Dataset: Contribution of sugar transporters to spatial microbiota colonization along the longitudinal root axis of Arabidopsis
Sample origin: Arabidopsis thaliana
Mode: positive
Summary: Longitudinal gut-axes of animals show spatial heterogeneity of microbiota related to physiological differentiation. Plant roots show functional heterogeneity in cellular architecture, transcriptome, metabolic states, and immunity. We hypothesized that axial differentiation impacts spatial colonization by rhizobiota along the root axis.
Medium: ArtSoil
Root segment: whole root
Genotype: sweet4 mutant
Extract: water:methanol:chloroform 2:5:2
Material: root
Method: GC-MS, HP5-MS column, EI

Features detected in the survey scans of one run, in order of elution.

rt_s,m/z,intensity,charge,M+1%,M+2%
876,134.0,7.2e3,-,-,-
876,257.1,6.4e3,-,-,-
876,314.1,5.9e3,-,-,-
876,289.1,5.9e3,-,-,-
876,155.0,4.9e3,-,-,-
876,285.1,4.4e3,-,-,-
876,199.0,4.4e3,-,-,-
876,304.1,4.3e3,-,-,-
876,228.0,4.2e3,-,-,-
876,185.1,3.4e3,-,-,-
876,241.1,3.2e3,-,-,-
876,213.1,3.1e3,-,-,-
876,176.0,2.7e3,-,-,-
876,102.0,1.2e4,-,-,-
876,318.1,1.1e4,-,-,-
876,288.1,9.8e3,-,-,-
876,242.1,9.6e3,-,-,-
876,260.1,9.1e3,-,-,-
876,216.1,7.3e3,-,-,-
876,315.1,7.2e3,-,-,-
876,186.1,7.2e3,-,-,-
876,86.0,7.1e3,-,-,-
876,329.1,6.2e3,-,-,-
876,200.0,5.8e3,-,-,-
876,142.0,5.1e3,-,-,-
876,198.0,4.9e3,-,-,-
876,70.0,4.6e3,-,-,-
876,141.0,4.6e3,-,-,-
876,144.0,4.4e3,-,-,-
876,214.1,4.0e3,-,-,-
876,135.0,3.5e3,-,-,-
876,232.1,3.4e3,-,-,-
876,272.1,3.3e3,-,-,-
876,376.1,3.3e3,-,-,-
876,273.1,2.7e3,-,-,-
876,286.1,2.6e3,-,-,-
876,290.1,2.5e3,-,-,-
876,445.2,2.5e3,-,-,-
876,341.1,2.5e3,-,-,-
876,270.0,2.4e3,-,-,-
876,231.1,1.0e4,-,-,-
876,156.0,3.7e3,-,-,-
876,170.1,2.7e3,-,-,-
876,263.1,1.6e4,1,26,14
876,84.0,8.3e3,-,-,-
877,89.0,1.3e4,1,12,-
877,336.1,6.1e3,-,-,-
877,291.1,5.2e3,-,-,-
877,366.1,4.8e3,-,-,-
877,350.1,3.6e3,1,35,22
877,256.1,3.4e3,-,-,-
877,464.2,2.8e3,-,-,-
877,337.1,2.7e3,1,28,-
877,300.1,2.4e3,-,-,-
877,114.0,7.4e3,-,-,-
877,554.3,4.1e3,1,56,-
877,390.2,2.3e3,-,-,-
878,428.2,2.1e4,1,44,26
878,403.2,6.6e3,1,43,21
879,503.3,6.3e3,1,47,29
879,160.1,7.7e3,-,-,-
881,236.0,2.2e3,-,-,-
881,435.2,2.3e3,1,45,-
882,369.1,2.4e3,-,-,-
882,295.1,1.7e4,1,29,13
882,379.1,2.7e3,-,-,-
882,146.1,1.3e4,-,-,-
882,377.2,1.1e4,-,-,-
882,290.1,7.7e3,-,-,-
882,287.1,4.9e3,-,-,-
882,361.1,3.0e3,-,-,-
885,85.0,6.6e3,-,-,-
885,241.1,6.3e3,-,-,-
885,271.1,6.2e3,-,-,-
885,67.0,6.0e3,-,-,-
885,434.2,4.4e3,-,-,-
885,111.0,4.3e3,-,-,-
885,258.1,4.2e3,-,-,-
885,351.1,3.0e3,-,-,-
885,110.0,3.0e3,-,-,-
885,153.0,2.8e3,-,-,-
885,289.1,2.8e3,-,-,-
885,227.1,2.4e3,-,-,-
885,115.0,2.0e4,-,-,-
885,245.1,2.0e4,-,-,-
885,265.1,1.8e4,1,28,15
885,331.2,1.5e4,-,-,-
885,174.1,1.5e4,-,-,-
885,228.1,1.4e4,-,-,-
885,260.1,1.3e4,-,-,-
885,113.0,1.2e4,-,-,-
885,144.1,1.1e4,-,-,-
885,259.1,1.1e4,-,-,-
885,448.2,1.0e4,-,-,-
885,209.1,1.0e4,-,-,-
885,214.1,9.7e3,-,-,-
885,261.1,9.2e3,-,-,-
885,87.0,9.1e3,-,-,-
885,99.0,8.9e3,-,-,-
885,170.0,8.0e3,-,-,-
